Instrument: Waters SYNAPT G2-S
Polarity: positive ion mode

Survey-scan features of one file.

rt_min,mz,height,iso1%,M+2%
0.31,840.645,4.7e2,-,-
0.31,761.567,3.9e2,-,-
0.39,664.463,7.1e2,-,-
0.39,473.319,5.1e2,-,-
0.44,811.580,4.7e2,-,-
0.44,233.163,4.3e2,-,-
0.52,286.312,5.7e2,-,-
0.52,709.123,3.5e2,-,-
0.58,322.211,5.8e2,-,-
0.58,786.606,5.4e2,-,-
0.58,483.221,4.9e2,-,-
0.58,505.103,4.4e2,-,-
0.58,763.550,4.4e2,-,-
0.58,445.222,3.4e2,-,-
0.58,655.372,3.2e2,-,-
0.64,816.652,6.6e2,-,-
0.64,733.533,4.5e2,-,-
0.64,761.385,4.1e2,-,-
0.64,762.564,3.5e2,-,-
0.64,633.111,3.5e2,-,-
0.64,143.037,3.0e2,-,-
0.72,843.689,1.3e3,-,-
0.72,761.604,5.6e2,-,-
0.72,240.867,5.3e2,-,-
0.72,731.525,4.8e2,-,-
0.72,822.745,4.0e2,-,-
0.72,848.759,3.9e2,-,-
0.72,282.055,3.0e2,-,-
0.78,829.655,1.2e3,-,-
0.78,402.353,9.0e2,-,-
0.78,717.516,5.8e2,-,-
0.78,720.520,4.3e2,-,-
0.78,326.964,4.1e2,-,-
0.78,703.402,3.9e2,-,-
0.78,705.499,3.5e2,-,-
0.78,102.968,3.4e2,-,-
0.86,459.478,1.1e3,-,-
0.86,707.137,8.1e2,-,-
0.86,812.590,4.5e2,-,-
0.86,389.252,4.1e2,-,-
0.92,844.687,9.1e2,-,-
0.92,688.208,7.2e2,-,-
0.92,306.302,6.7e2,-,-
0.92,349.179,6.4e2,-,-
0.92,465.342,5.9e2,-,-
0.92,788.597,5.4e2,-,-
0.92,828.649,5.2e2,-,-
0.92,365.278,4.1e2,-,-
0.92,297.218,3.9e2,-,-
0.92,649.427,3.8e2,-,-
0.92,206.118,3.7e2,-,-
0.92,322.713,3.7e2,-,-
1.00,607.383,6.4e2,-,-
1.00,237.196,5.4e2,-,-
1.00,611.345,4.6e2,-,-
1.00,351.141,4.5e2,-,-
1.00,227.200,3.7e2,-,-
1.00,343.293,3.7e2,-,-
1.00,320.294,3.6e2,-,-
1.00,819.665,3.4e2,-,-
1.06,841.678,7.0e2,-,-
1.06,790.634,6.1e2,-,-
1.06,839.638,6.1e2,-,-
1.06,430.086,6.0e2,-,-
1.06,775.617,5.7e2,-,-
1.06,813.640,5.4e2,-,-
1.06,668.622,5.1e2,-,-
1.06,341.353,4.6e2,-,-
1.06,732.140,4.6e2,-,-
1.06,314.797,4.0e2,-,-
1.06,837.598,3.9e2,-,-
1.12,844.669,1.1e3,-,-
1.12,802.633,6.4e2,-,-
1.12,268.298,5.3e2,-,-
1.12,170.129,4.7e2,-,-
1.26,109.102,1.1e3,-,-
1.26,762.229,9.2e2,-,-
1.26,453.202,7.0e2,-,-
1.26,603.532,6.5e2,-,-
1.34,533.338,1.1e3,-,-
1.34,186.184,1.1e3,-,-
1.34,133.101,9.6e2,-,-
1.40,547.357,1.1e3,-,-
1.40,658.507,9.1e2,-,-
1.40,703.422,5.5e2,-,-
1.40,220.170,4.9e2,-,-
1.48,709.444,1.1e3,-,-
1.48,177.112,6.4e2,-,-
1.48,732.135,5.9e2,-,-
1.54,158.012,6.3e2,-,-
1.60,335.125,1.1e3,-,-
1.60,818.663,9.0e2,-,-
1.60,103.956,8.8e2,-,-
1.60,221.086,5.9e2,-,-
1.60,381.108,5.6e2,-,-
1.69,376.356,7.5e2,-,-
1.69,136.940,6.4e2,-,-
1.69,835.585,5.4e2,-,-
1.74,138.092,1.2e3,-,-
1.74,333.163,8.8e2,-,-
1.74,170.135,6.8e2,-,-
1.74,305.134,6.4e2,-,-
1.74,822.751,5.8e2,-,-
1.74,445.236,5.7e2,-,-
1.74,810.749,5.2e2,-,-
1.74,241.273,4.9e2,-,-
1.83,349.184,9.9e2,-,-
1.83,366.162,9.7e2,-,-
1.83,614.182,7.2e2,-,-
1.83,789.616,6.0e2,-,-
1.83,411.184,5.8e2,-,-
1.83,813.596,5.4e2,-,-
1.89,322.212,1.1e3,-,-
1.89,167.155,1.1e3,-,-
1.89,170.165,1.0e3,-,-
1.89,116.071,1.0e3,-,-
1.89,280.188,8.9e2,-,-
1.89,224.128,8.2e2,-,-
1.89,839.648,7.8e2,-,-
1.89,677.251,6.3e2,-,-
1.89,250.191,6.2e2,-,-
1.89,252.170,6.0e2,-,-
1.89,665.414,5.1e2,-,-
1.89,360.957,4.9e2,-,-
1.89,734.531,3.7e2,-,-
1.97,129.139,1.1e3,-,-
1.97,246.181,9.8e2,-,-
1.97,813.636,8.2e2,-,-
1.97,323.194,7.6e2,-,-
1.97,290.206,6.1e2,-,-
1.97,833.681,5.8e2,-,-
1.97,126.022,5.5e2,-,-
1.97,775.619,5.3e2,-,-
1.97,120.102,3.9e2,-,-
2.03,827.645,8.4e2,76,-
2.03,790.635,6.7e2,-,-
2.03,819.665,5.5e2,-,-
2.03,788.623,4.2e2,-,-
2.08,844.691,1.0e3,-,-
2.08,763.214,7.7e2,-,-
2.08,788.599,5.6e2,-,-
2.08,733.530,4.3e2,-,-
2.16,773.586,6.5e2,-,-
2.16,479.276,4.5e2,-,-
2.16,405.223,4.1e2,-,-
2.22,758.556,5.3e2,-,-
2.30,837.232,7.0e2,-,-
2.30,335.121,5.6e2,-,-
2.30,311.294,4.6e2,-,-
2.30,709.455,4.2e2,-,-
2.30,787.628,4.2e2,-,-
2.30,489.307,4.1e2,-,-
2.30,799.618,3.9e2,-,-
2.36,707.128,1.2e3,-,-
2.36,357.067,7.5e2,-,-
2.36,839.619,6.7e2,-,-
2.36,837.601,6.4e2,-,-
2.36,603.522,6.2e2,-,-
2.36,206.117,5.6e2,-,-
2.36,847.702,5.3e2,-,-
2.36,210.184,5.1e2,-,-
2.36,556.441,4.1e2,-,-
2.36,552.505,3.6e2,-,-
2.44,538.165,1.1e3,-,-
2.44,804.651,7.3e2,-,-
2.44,462.264,6.5e2,-,-
2.44,505.106,5.2e2,-,-
2.44,369.427,4.7e2,-,-
2.44,489.053,2.8e2,-,-
2.50,815.660,1.2e3,-,-
2.50,306.306,1.2e3,-,-
2.50,835.591,7.0e2,-,-
2.50,537.485,6.2e2,-,-
2.50,811.599,6.0e2,65,102
2.50,441.295,5.8e2,-,-
2.50,512.412,5.6e2,-,-
2.50,428.373,5.4e2,-,-
2.50,703.505,4.7e2,-,-
2.50,840.653,4.6e2,-,-
2.50,786.612,4.5e2,-,-
2.50,158.154,3.9e2,-,-
2.50,699.409,3.8e2,-,-
2.50,380.294,3.8e2,-,-
2.50,212.164,3.7e2,-,-
2.56,787.601,1.2e3,-,-
2.56,789.631,1.1e3,-,-
2.56,515.530,1.0e3,-,-
2.56,745.545,7.7e2,-,-
2.56,685.438,7.1e2,-,-
2.56,153.139,6.9e2,-,-
2.56,223.217,6.7e2,-,-
2.56,177.061,6.3e2,-,-
2.56,723.516,5.9e2,-,-
2.56,320.716,4.9e2,-,-
2.56,247.094,4.7e2,-,-
2.56,794.720,4.6e2,-,-
2.56,777.571,4.5e2,-,-
2.56,737.474,4.4e2,-,-
2.56,820.732,4.0e2,-,-
2.56,523.600,3.2e2,-,-
2.64,846.703,1.1e3,-,-
2.64,209.162,6.9e2,-,-
2.64,760.573,5.3e2,-,-
2.64,210.186,5.2e2,-,-
2.64,655.378,4.0e2,-,-
2.64,747.552,3.8e2,-,-
2.70,541.260,1.1e3,29,-
2.70,832.684,9.0e2,-,-
2.70,519.137,6.1e2,-,-
2.70,369.379,5.6e2,-,-
2.70,462.266,4.8e2,-,-
2.70,840.638,4.8e2,-,-
2.70,124.087,4.6e2,-,-
2.70,832.628,4.3e2,-,-
2.70,186.185,4.1e2,-,-
2.70,342.018,4.1e2,-,-
2.70,381.109,4.0e2,-,-
2.70,709.443,2.8e2,-,-
2.78,836.224,1.1e3,-,-
2.78,782.144,9.8e2,-,-
2.78,430.088,6.5e2,-,-
2.78,240.987,6.1e2,-,-
2.78,410.186,5.9e2,-,-
2.78,614.174,5.7e2,-,-
2.78,837.242,5.6e2,-,-
2.78,688.184,5.2e2,-,-
2.78,635.408,4.5e2,-,-
2.78,679.436,4.3e2,-,-
2.78,379.133,4.1e2,-,-
2.84,158.013,6.6e2,-,-
2.84,351.139,4.0e2,-,-
2.84,480.277,3.8e2,-,-
2.84,331.151,3.8e2,-,-
2.84,359.239,3.3e2,-,-
2.84,360.957,2.9e2,-,-
2.92,538.160,1.2e3,-,-
2.92,845.706,9.8e2,-,-
2.92,629.309,7.6e2,-,-
2.92,170.135,6.4e2,-,-
2.92,343.075,6.4e2,-,-
2.92,415.039,6.1e2,-,-
2.92,824.766,5.6e2,-,-
2.92,835.603,5.5e2,-,-
2.92,689.203,5.3e2,-,-
2.92,283.049,5.3e2,-,-
2.92,839.632,5.2e2,-,-
2.92,336.689,4.9e2,-,-
2.92,135.119,4.8e2,-,-
2.92,479.626,4.2e2,-,-
2.92,401.263,4.2e2,-,-
2.92,561.375,3.8e2,-,-
2.98,814.641,7.1e2,-,-
2.98,509.358,6.3e2,-,-
2.98,503.333,5.3e2,-,-
2.98,410.284,4.9e2,-,-
2.98,709.128,4.9e2,-,-
2.98,415.250,4.8e2,-,-
2.98,101.950,4.6e2,-,-
2.98,251.046,4.3e2,-,-
2.98,287.779,4.1e2,-,-
2.98,431.085,3.5e2,-,-
2.98,389.396,3.3e2,-,-
3.04,801.631,9.6e2,-,-
3.04,522.596,9.0e2,-,-
3.04,585.283,8.6e2,-,-
3.04,356.072,8.1e2,-,-
3.04,213.847,6.7e2,-,-
3.04,341.353,5.6e2,-,-
3.04,811.609,5.4e2,-,-
3.04,244.788,4.8e2,-,-
3.04,459.308,4.4e2,-,-
3.04,116.891,4.4e2,-,-
3.04,605.403,3.6e2,-,-
3.04,327.077,3.6e2,-,-
3.04,233.162,3.5e2,-,-
3.04,452.606,3.2e2,-,-
3.12,780.160,9.2e2,-,-
3.12,551.505,8.0e2,-,-
3.12,801.640,7.3e2,-,-
3.12,193.145,6.2e2,-,-
3.12,621.391,5.9e2,-,-
3.12,246.125,5.6e2,-,-
3.12,745.557,5.4e2,-,-
3.12,661.458,4.2e2,-,-
3.12,748.543,3.8e2,-,-
3.12,800.622,3.4e2,-,-
3.12,437.231,3.3e2,-,-
3.12,287.124,3.0e2,-,-
3.18,817.651,1.2e3,-,-
3.18,803.638,1.1e3,-,-
3.18,685.431,6.5e2,-,-
3.18,366.159,6.5e2,-,-
3.18,439.199,6.3e2,-,-
3.18,483.217,4.8e2,-,-
3.18,790.595,4.6e2,-,-
3.18,177.112,4.5e2,-,-
3.18,761.600,4.2e2,-,-
3.18,516.540,3.3e2,-,-
3.18,693.175,3.2e2,-,-
3.26,227.183,7.5e2,-,-
3.26,762.230,7.3e2,-,-
3.26,299.160,5.0e2,-,-
3.26,349.329,4.6e2,-,-
3.26,369.427,4.6e2,-,-
3.26,250.191,4.4e2,-,-
3.26,347.734,4.1e2,-,-
3.26,348.158,3.9e2,-,-
3.26,774.596,3.7e2,-,-
3.26,692.479,3.5e2,-,-
3.32,614.180,8.3e2,-,-
3.32,837.609,6.1e2,-,-
3.32,717.365,5.5e2,-,-
3.32,141.913,5.2e2,-,-
3.32,691.491,4.9e2,-,-
3.32,119.088,4.7e2,-,-
3.32,720.524,4.4e2,-,-
3.32,552.633,4.3e2,-,-
3.32,802.625,4.2e2,-,-
3.32,570.592,3.4e2,-,-
3.40,750.564,1.2e3,-,-
3.40,349.182,9.7e2,-,-
3.40,603.528,6.6e2,-,-
3.40,242.284,6.4e2,-,-
3.40,367.155,5.6e2,-,-
3.40,567.325,5.5e2,-,-
3.40,631.111,5.5e2,-,-
3.40,705.496,5.4e2,-,-
3.40,136.062,5.3e2,-,-
3.40,746.551,4.9e2,-,-
3.40,805.418,4.8e2,-,-
3.40,552.506,4.0e2,-,-
3.40,102.969,3.8e2,-,-
3.40,383.248,3.8e2,-,-
3.40,848.764,3.6e2,-,-
3.46,762.207,1.2e3,-,-
3.46,789.636,1.1e3,-,-
3.46,585.287,7.4e2,-,-
3.46,230.151,7.4e2,-,-
3.46,735.523,5.2e2,-,-
3.46,479.275,5.2e2,-,-
3.46,430.242,5.1e2,-,-
3.46,539.161,5.0e2,-,-
3.46,170.137,4.3e2,-,-
3.46,814.604,3.5e2,-,-
3.51,701.418,6.7e2,-,-
3.51,775.606,5.4e2,-,-
3.51,277.191,5.4e2,-,-
3.51,294.928,4.9e2,-,-
3.51,445.221,4.2e2,-,-
3.51,389.190,3.9e2,-,-
3.60,781.136,1.2e3,-,-
3.60,607.383,7.5e2,-,-
3.60,723.507,6.4e2,-,-
3.60,483.177,6.3e2,-,-
3.60,430.087,5.7e2,-,-
3.60,207.032,5.5e2,-,-
3.60,787.623,5.3e2,-,-
3.60,489.309,5.2e2,-,-
3.60,289.777,4.1e2,-,-
3.60,215.124,3.3e2,-,-
3.60,429.296,3.2e2,-,-
3.60,416.037,2.8e2,-,-
3.65,374.340,5.7e2,-,-
3.65,759.568,5.2e2,-,-
3.65,365.279,5.1e2,-,-
3.65,322.134,4.6e2,-,-
3.65,210.182,4.0e2,-,-
3.65,246.123,3.6e2,-,-
3.73,710.198,5.8e2,-,-
3.73,577.515,5.4e2,-,-
3.73,271.153,4.9e2,-,-
3.73,341.353,4.7e2,-,-
3.73,269.265,4.6e2,-,-
3.73,600.463,3.2e2,-,-
3.73,840.642,3.1e2,-,-
3.79,788.613,7.4e2,-,-
3.79,294.204,7.2e2,-,-
3.79,400.233,6.4e2,-,-
3.79,696.648,6.1e2,-,-
3.79,783.145,5.9e2,-,-
3.79,415.039,5.7e2,-,-
3.79,709.451,4.6e2,-,-
3.79,190.143,3.9e2,-,-
3.79,287.779,3.9e2,-,-
3.79,808.733,3.9e2,-,-
3.79,212.165,3.5e2,-,-
3.87,702.406,1.1e3,-,-
3.87,688.207,7.5e2,-,-
3.87,822.753,7.0e2,-,-
3.87,835.595,5.7e2,52,55
3.87,176.107,5.5e2,-,-
3.87,734.528,5.4e2,-,-
3.87,685.440,5.4e2,-,-
3.87,441.296,5.0e2,-,-
3.87,781.162,4.4e2,-,-
3.87,732.524,2.6e2,-,-
3.93,335.127,7.1e2,-,-
3.93,839.626,6.7e2,-,-
3.93,252.170,6.1e2,-,-
3.93,347.188,5.5e2,-,-
